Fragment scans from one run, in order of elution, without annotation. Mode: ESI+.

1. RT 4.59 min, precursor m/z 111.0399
109.042 Th / 598, 108.017 Th / 637, 106.041 Th / 755, 104.072 Th / 696, 102.034 Th / 627, 99.017 Th / 490, 97.029 Th / 598, 92.985 Th / 461, 91.031 Th / 745, 88.025 Th / 1000, 87.004 Th / 343, 84.947 Th / 569, 81.960 Th / 431

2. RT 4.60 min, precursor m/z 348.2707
346.313 Th / 841, 338.073 Th / 382, 331.250 Th / 312, 313.236 Th / 447, 296.224 Th / 571, 295.227 Th / 1000, 277.217 Th / 518, 271.267 Th / 418, 242.197 Th / 318, 213.152 Th / 500, 208.106 Th / 312, 188.033 Th / 371, 185.118 Th / 541, 179.067 Th / 365, 147.115 Th / 424, 139.111 Th / 306, 121.099 Th / 347, 113.095 Th / 347

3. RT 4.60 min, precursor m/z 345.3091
345.308 Th / 796, 329.195 Th / 269, 318.187 Th / 403, 313.206 Th / 333, 311.223 Th / 258, 277.232 Th / 365, 277.143 Th / 317, 249.145 Th / 263, 240.233 Th / 1000, 240.175 Th / 280, 183.179 Th / 306, 173.116 Th / 344, 157.122 Th / 280, 149.093 Th / 247, 125.091 Th / 376, 111.081 Th / 376, 109.065 Th / 290, 97.066 Th / 285

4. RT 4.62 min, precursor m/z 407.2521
407.254 Th / 1000, 405.113 Th / 217, 349.224 Th / 210, 347.051 Th / 188, 306.185 Th / 207, 298.151 Th / 167, 277.212 Th / 203, 259.115 Th / 163, 251.199 Th / 348, 237.061 Th / 174, 205.202 Th / 170, 187.139 Th / 167, 175.128 Th / 174, 165.090 Th / 196, 153.096 Th / 207, 147.004 Th / 203, 139.051 Th / 457, 107.056 Th / 192

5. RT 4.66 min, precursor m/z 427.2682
427.265 Th / 1000, 425.247 Th / 403, 411.228 Th / 457, 407.236 Th / 527, 395.199 Th / 411, 385.236 Th / 388, 383.175 Th / 450, 377.264 Th / 380, 373.222 Th / 450, 333.156 Th / 442, 315.201 Th / 419, 302.931 Th / 380, 262.985 Th / 426, 243.132 Th / 481, 221.134 Th / 450, 220.930 Th / 527, 220.089 Th / 520, 95.084 Th / 457

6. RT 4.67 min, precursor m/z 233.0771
233.077 Th / 1000, 217.138 Th / 445, 217.105 Th / 378, 192.960 Th / 311, 179.081 Th / 134, 156.139 Th / 504, 156.070 Th / 50, 95.082 Th / 487

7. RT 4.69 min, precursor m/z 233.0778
233.079 Th / 1000, 217.144 Th / 250, 217.105 Th / 258, 169.945 Th / 196

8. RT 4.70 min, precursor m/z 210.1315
195.123 Th / 746, 193.068 Th / 559, 192.102 Th / 585, 175.095 Th / 458, 149.056 Th / 1000, 132.079 Th / 415, 125.100 Th / 449, 117.088 Th / 508, 117.013 Th / 441, 105.036 Th / 475

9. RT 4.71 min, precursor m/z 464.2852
462.776 Th / 216, 461.276 Th / 256, 441.147 Th / 236, 411.254 Th / 240, 409.731 Th / 216, 402.241 Th / 288, 341.103 Th / 564, 317.280 Th / 228, 303.184 Th / 228, 241.146 Th / 244, 237.119 Th / 212, 237.073 Th / 372, 227.125 Th / 356, 193.085 Th / 228, 176.114 Th / 264, 149.059 Th / 1000, 149.020 Th / 380, 133.103 Th / 236

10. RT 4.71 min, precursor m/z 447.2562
414.214 Th / 436, 396.196 Th / 411, 369.241 Th / 403, 327.243 Th / 403, 299.075 Th / 484, 259.150 Th / 782, 258.127 Th / 427, 253.153 Th / 403, 227.152 Th / 427, 227.127 Th / 1000, 213.152 Th / 500, 151.111 Th / 589, 149.058 Th / 500, 149.024 Th / 564, 139.111 Th / 444, 135.112 Th / 419, 125.098 Th / 444, 86.035 Th / 395

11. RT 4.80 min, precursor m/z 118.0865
118.087 Th / 1000, 80.989 Th / 250

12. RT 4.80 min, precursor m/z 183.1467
167.104 Th / 448, 161.082 Th / 737, 159.964 Th / 518, 156.138 Th / 1000, 155.108 Th / 456, 141.955 Th / 149, 123.079 Th / 816, 97.995 Th / 509, 97.930 Th / 412, 88.934 Th / 377, 86.033 Th / 649

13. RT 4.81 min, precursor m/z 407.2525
407.256 Th / 1000, 403.159 Th / 366, 379.216 Th / 280, 371.242 Th / 267, 361.236 Th / 298, 345.220 Th / 311, 332.145 Th / 298, 321.130 Th / 379, 303.212 Th / 373, 292.875 Th / 354, 285.824 Th / 236, 273.860 Th / 236, 262.154 Th / 255, 251.202 Th / 267, 199.100 Th / 323, 165.126 Th / 397, 149.135 Th / 304, 139.051 Th / 783

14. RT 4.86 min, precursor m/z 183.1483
183.147 Th / 549, 177.994 Th / 407, 159.967 Th / 381, 156.136 Th / 1000, 155.976 Th / 451, 142.961 Th / 522, 141.959 Th / 584, 133.143 Th / 451, 125.980 Th / 203, 123.081 Th / 106, 98.967 Th / 451, 89.936 Th / 221

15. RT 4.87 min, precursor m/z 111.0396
108.893 Th / 256, 108.019 Th / 646, 107.875 Th / 207, 100.034 Th / 866, 99.021 Th / 841, 98.884 Th / 451, 98.028 Th / 488, 97.028 Th / 780, 96.015 Th / 854, 88.024 Th / 683, 88.005 Th / 708, 87.009 Th / 988, 79.021 Th / 1000

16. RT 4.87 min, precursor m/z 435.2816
433.306 Th / 445, 418.293 Th / 291, 417.266 Th / 363, 379.193 Th / 308, 353.237 Th / 374, 321.169 Th / 286, 314.383 Th / 324, 288.915 Th / 302, 195.123 Th / 286, 189.111 Th / 396, 149.130 Th / 269, 147.050 Th / 286, 139.051 Th / 1000, 129.069 Th / 363, 121.045 Th / 357, 107.089 Th / 616, 99.094 Th / 297, 83.049 Th / 286

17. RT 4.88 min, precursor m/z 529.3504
529.353 Th / 1000, 497.164 Th / 196, 493.315 Th / 206, 480.101 Th / 216, 475.339 Th / 196, 475.265 Th / 186, 445.027 Th / 166, 410.182 Th / 183, 381.127 Th / 203, 372.269 Th / 179, 350.879 Th / 183, 269.130 Th / 189, 263.143 Th / 199, 216.927 Th / 169, 181.098 Th / 223, 168.108 Th / 236, 155.113 Th / 183, 97.103 Th / 176

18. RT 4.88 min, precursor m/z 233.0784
233.081 Th / 1000, 216.134 Th / 329, 209.997 Th / 341, 167.948 Th / 294, 134.966 Th / 300, 125.038 Th / 265

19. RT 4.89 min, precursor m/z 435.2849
435.285 Th / 1000, 419.245 Th / 43, 418.217 Th / 39, 361.213 Th / 36, 340.255 Th / 39, 331.055 Th / 48, 297.215 Th / 38, 290.881 Th / 42, 285.095 Th / 38, 279.234 Th / 43, 259.211 Th / 37, 229.034 Th / 43, 139.050 Th / 170, 128.075 Th / 36, 127.112 Th / 47, 125.099 Th / 73, 121.039 Th / 55, 95.957 Th / 49

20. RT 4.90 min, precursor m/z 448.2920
431.237 Th / 405, 411.210 Th / 491, 398.137 Th / 405, 388.380 Th / 535, 387.100 Th / 431, 341.981 Th / 388, 256.822 Th / 457, 243.945 Th / 388, 239.156 Th / 500, 227.134 Th / 535, 203.146 Th / 526, 187.140 Th / 543, 182.099 Th / 621, 141.090 Th / 414, 140.068 Th / 535, 133.061 Th / 1000, 126.098 Th / 491, 93.073 Th / 448

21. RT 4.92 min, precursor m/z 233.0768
233.077 Th / 1000, 231.251 Th / 354, 218.778 Th / 339, 217.114 Th / 362, 209.065 Th / 449, 199.137 Th / 425, 197.155 Th / 354, 191.131 Th / 252, 179.176 Th / 543, 171.069 Th / 433

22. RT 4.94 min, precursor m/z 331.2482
316.278 Th / 312, 296.237 Th / 444, 295.221 Th / 1000, 289.151 Th / 462, 277.209 Th / 344, 272.109 Th / 400, 262.244 Th / 325, 251.167 Th / 469, 203.126 Th / 425, 196.085 Th / 381, 187.131 Th / 381, 186.925 Th / 350, 166.139 Th / 337, 157.119 Th / 525, 149.058 Th / 638, 147.120 Th / 356, 123.116 Th / 306, 121.097 Th / 337

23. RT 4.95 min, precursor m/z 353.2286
353.231 Th / 1000, 351.695 Th / 97, 351.222 Th / 227, 336.266 Th / 256, 335.220 Th / 237, 335.180 Th / 164, 334.311 Th / 72, 317.233 Th / 130, 314.083 Th / 242, 226.951 Th / 179, 215.013 Th / 246, 212.030 Th / 304, 207.137 Th / 266, 197.010 Th / 159, 171.097 Th / 174, 151.013 Th / 256, 137.095 Th / 304

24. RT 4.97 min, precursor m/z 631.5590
628.403 Th / 64, 473.234 Th / 55, 439.186 Th / 58, 317.288 Th / 246, 316.369 Th / 55, 316.284 Th / 1000, 299.276 Th / 71, 298.276 Th / 117, 281.265 Th / 103, 280.263 Th / 387, 279.062 Th / 56, 278.246 Th / 76, 260.239 Th / 55, 252.267 Th / 64, 250.250 Th / 126, 197.186 Th / 93, 140.076 Th / 70, 99.047 Th / 62

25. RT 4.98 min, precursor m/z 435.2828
435.285 Th / 1000, 433.261 Th / 50, 417.272 Th / 93, 391.316 Th / 59, 368.733 Th / 52, 365.275 Th / 48, 321.247 Th / 53, 238.968 Th / 64, 211.145 Th / 57, 175.094 Th / 85, 141.126 Th / 110, 141.061 Th / 56, 140.056 Th / 58, 139.052 Th / 294, 135.123 Th / 47, 121.106 Th / 51, 118.084 Th / 58, 95.063 Th / 47

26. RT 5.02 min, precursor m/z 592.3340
558.306 Th / 428, 527.068 Th / 472, 437.310 Th / 465, 416.247 Th / 415, 415.232 Th / 579, 399.292 Th / 396, 387.226 Th / 572, 387.197 Th / 503, 386.267 Th / 503, 383.204 Th / 459, 328.150 Th / 396, 246.151 Th / 535, 245.136 Th / 591, 227.126 Th / 1000, 221.084 Th / 459, 217.105 Th / 409, 199.139 Th / 478, 171.101 Th / 535

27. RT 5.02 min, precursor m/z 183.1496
183.147 Th / 761, 159.970 Th / 487, 156.136 Th / 770, 144.004 Th / 451, 141.956 Th / 1000, 137.102 Th / 549, 125.985 Th / 239, 118.002 Th / 301, 114.930 Th / 354, 107.877 Th / 203

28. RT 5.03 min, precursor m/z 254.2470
254.245 Th / 1000, 244.106 Th / 342, 237.110 Th / 376, 236.237 Th / 550, 235.130 Th / 302, 235.100 Th / 235, 225.229 Th / 456, 220.207 Th / 383, 214.943 Th / 342, 213.921 Th / 369, 212.908 Th / 248, 211.987 Th / 523, 211.018 Th / 282, 177.146 Th / 228, 173.095 Th / 262, 168.143 Th / 335, 135.119 Th / 289, 99.042 Th / 356

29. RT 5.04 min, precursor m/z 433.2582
426.235 Th / 985, 417.209 Th / 600, 416.174 Th / 785, 397.225 Th / 800, 396.330 Th / 846, 383.222 Th / 600, 357.201 Th / 739, 313.164 Th / 677, 311.194 Th / 585, 303.194 Th / 600, 214.183 Th / 831, 213.123 Th / 723, 172.126 Th / 831, 171.121 Th / 615, 164.070 Th / 769, 163.152 Th / 800, 139.050 Th / 754, 136.154 Th / 1000

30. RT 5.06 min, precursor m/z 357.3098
341.253 Th / 557, 340.189 Th / 444, 323.285 Th / 347, 323.160 Th / 403, 322.278 Th / 395, 281.168 Th / 492, 275.124 Th / 379, 255.251 Th / 403, 254.244 Th / 1000, 228.878 Th / 419, 227.119 Th / 339, 220.933 Th / 492, 173.085 Th / 500, 167.145 Th / 460, 163.091 Th / 339, 163.073 Th / 427, 148.931 Th / 363, 113.069 Th / 500

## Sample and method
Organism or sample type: Homo sapiens
Acquired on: maXis
Study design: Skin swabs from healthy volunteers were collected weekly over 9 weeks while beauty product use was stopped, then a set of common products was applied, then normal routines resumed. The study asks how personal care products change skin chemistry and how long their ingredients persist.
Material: skin swab, Foot
Time: week 5.5
Treatment: common beauty products applied
Clinical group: healthy
Method: C18 positive ESI, maXis Q-TOF
Data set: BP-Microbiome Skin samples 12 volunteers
